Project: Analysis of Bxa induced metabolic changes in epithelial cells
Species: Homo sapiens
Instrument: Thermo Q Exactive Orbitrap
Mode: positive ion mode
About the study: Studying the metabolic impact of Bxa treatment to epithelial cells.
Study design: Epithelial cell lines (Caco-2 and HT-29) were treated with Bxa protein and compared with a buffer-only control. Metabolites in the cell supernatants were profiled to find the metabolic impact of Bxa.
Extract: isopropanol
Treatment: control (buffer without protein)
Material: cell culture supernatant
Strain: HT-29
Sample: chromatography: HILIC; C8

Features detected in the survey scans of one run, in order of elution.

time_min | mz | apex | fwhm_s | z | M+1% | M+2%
6.72 | 209.092 | 6.0e4 | 3 | 1 | 11 | -
6.72 | 84.621 | 4.3e4 | 3 | - | - | -
6.72 | 84.622 | 2.8e4 | 3 | - | - | -
6.72 | 250.178 | 2.1e4 | 7 | 1 | 17 | -
6.72 | 170.085 | 5.4e4 | 7 | - | - | -
6.73 | 303.071 | 4.7e4 | 9 | 1 | 19 | -
6.73 | 360.150 | 3.0e4 | 6 | 1 | 16 | -
6.73 | 172.088 | 2.2e4 | 9 | 1 | 20 | -
6.73 | 746.606 | 2.0e5 | 3 | 1 | 46 | 11
6.73 | 746.570 | 1.5e5 | 3 | 1 | 47 | -
6.73 | 763.604 | 9.4e4 | 3 | 1 | 30 | 8
6.74 | 296.046 | 8.1e4 | 8 | - | - | -
6.74 | 117.066 | 7.4e4 | 4 | - | - | -
6.74 | 170.077 | 4.7e4 | 5 | - | - | -
6.74 | 165.113 | 2.9e4 | 7 | - | - | -
6.75 | 144.982 | 1.1e5 | 3 | 1 | 5 | 49
6.75 | 203.081 | 9.8e4 | 1 | - | - | -
6.75 | 748.585 | 5.5e4 | 3 | 1 | 49 | 16
6.76 | 228.069 | 1.9e4 | 10 | - | - | -
6.76 | 74.096 | 1.8e5 | 3 | - | - | -
6.76 | 101.071 | 5.6e4 | 9 | - | - | -
6.77 | 203.081 | 1.1e5 | 1 | - | - | -
6.77 | 171.185 | 5.6e4 | 7 | 1 | 12 | -
6.77 | 756.552 | 3.1e4 | 7 | - | - | -
6.78 | 163.133 | 1.0e5 | 5 | - | - | -
6.78 | 226.952 | 5.6e4 | 4 | - | - | -
6.78 | 170.077 | 4.6e4 | 4 | - | - | -
6.78 | 100.112 | 3.6e4 | 9 | - | - | -
6.78 | 102.128 | 1.4e5 | 11 | 1 | 6 | -
6.78 | 134.060 | 5.7e4 | 3 | - | - | -
6.78 | 170.086 | 3.7e4 | 2 | - | - | -
6.78 | 310.036 | 2.3e4 | 3 | - | - | -
6.79 | 720.591 | 6.9e4 | 3 | 1 | 47 | 13
6.79 | 301.285 | 3.1e4 | 3 | 1 | 22 | -
6.80 | 170.087 | 2.7e4 | 2 | - | - | -
6.80 | 346.025 | 6.0e4 | 2 | 1 | 17 | -
6.80 | 720.554 | 5.0e4 | 3 | 1 | 40 | 13
6.80 | 170.078 | 4.2e4 | 3 | - | - | -
6.80 | 335.996 | 1.9e4 | 2 | - | - | -
6.81 | 131.049 | 6.8e4 | 1 | - | - | -
6.81 | 278.038 | 5.8e4 | 7 | 1 | 10 | -
6.81 | 564.359 | 4.6e4 | 5 | - | - | -
6.81 | 706.538 | 8.0e4 | 3 | 1 | 41 | 11
6.81 | 556.173 | 3.0e4 | 5 | - | - | -
6.81 | 191.081 | 1.9e4 | 3 | - | - | -
6.82 | 128.131 | 1.9e5 | 1 | - | - | -
6.82 | 146.117 | 2.6e4 | 4 | - | - | -
6.83 | 118.065 | 1.9e5 | 2 | - | - | -
6.84 | 771.233 | 8.6e4 | 4 | 1 | 44 | -
6.84 | 371.327 | 5.3e4 | 3 | 1 | 24 | -
6.84 | 652.160 | 3.8e4 | 5 | - | - | -
6.84 | 578.155 | 3.3e4 | 5 | 1 | 31 | -
6.84 | 150.063 | 3.3e4 | 4 | - | - | -
6.84 | 692.559 | 2.1e4 | 4 | 1 | 46 | -
6.84 | 677.702 | 4.0e4 | 3 | 2 | 55 | -
6.84 | 642.131 | 2.6e4 | 5 | - | - | -
6.85 | 118.065 | 2.0e5 | 1 | 1 | 8 | 5
6.85 | 107.049 | 8.2e4 | 4 | 1 | 7 | -
6.85 | 562.190 | 7.4e4 | 3 | 1 | 26 | -
6.85 | 353.148 | 3.1e4 | 2 | - | - | -
6.85 | 227.079 | 2.6e4 | 5 | - | - | -
6.85 | 229.097 | 1.2e5 | 4 | 1 | 14 | -
6.85 | 592.222 | 6.2e4 | 3 | 1 | 39 | -
6.85 | 91.054 | 3.5e4 | 4 | - | - | -
6.85 | 386.036 | 2.1e4 | 3 | - | - | -
6.86 | 465.099 | 1.9e5 | 5 | 1 | 24 | 3
6.86 | 365.106 | 5.7e4 | 4 | 1 | 15 | -
6.86 | 534.192 | 4.1e4 | 5 | - | - | -
6.86 | 121.078 | 4.0e4 | 3 | - | - | -
6.86 | 109.092 | 2.4e4 | 3 | - | - | -
6.86 | 779.283 | 2.3e4 | 2 | 1 | 35 | -
6.86 | 93.070 | 2.2e4 | 3 | - | - | -
6.86 | 369.113 | 2.1e4 | 5 | - | - | -
6.86 | 118.065 | 2.0e5 | 2 | 1 | 8 | 5
6.86 | 127.125 | 1.4e5 | 3 | 1 | 9 | -
6.86 | 218.100 | 9.0e4 | 4 | - | - | -
6.86 | 405.162 | 8.3e4 | 3 | 1 | 18 | -
6.86 | 776.580 | 4.3e4 | 3 | 1 | 41 | -
6.86 | 473.149 | 2.8e4 | 4 | 1 | 23 | -
6.86 | 196.118 | 2.2e4 | 3 | - | - | -
6.86 | 198.974 | 2.0e4 | 3 | - | - | -
6.86 | 653.163 | 1.9e4 | 4 | - | - | -
6.89 | 188.071 | 2.8e4 | 4 | - | - | -
6.89 | 600.167 | 2.1e4 | 2 | 1 | 32 | -
6.90 | 74.096 | 1.3e5 | 3 | - | - | -
6.90 | 413.106 | 1.1e5 | 2 | 1 | 17 | -
6.90 | 481.094 | 5.8e4 | 2 | 1 | 25 | -
6.90 | 296.046 | 2.0e4 | 2 | - | - | -
6.90 | 122.081 | 1.9e4 | 14 | - | - | -
6.90 | 147.044 | 6.5e4 | 1 | - | - | -
6.90 | 101.071 | 3.5e4 | 11 | - | - | -
6.90 | 616.162 | 2.9e4 | 2 | 1 | 33 | -
6.91 | 119.049 | 1.0e5 | 1 | - | - | -
6.91 | 166.058 | 9.3e4 | 1 | - | - | -
6.91 | 136.048 | 4.6e4 | 6 | - | - | -
6.91 | 362.020 | 3.6e4 | 2 | - | - | -
6.91 | 314.181 | 3.2e4 | 4 | - | - | -
6.91 | 130.097 | 1.2e5 | 4 | - | - | -
6.91 | 250.165 | 3.2e4 | 7 | - | - | -
6.92 | 481.176 | 3.7e4 | 3 | 1 | 19 | -
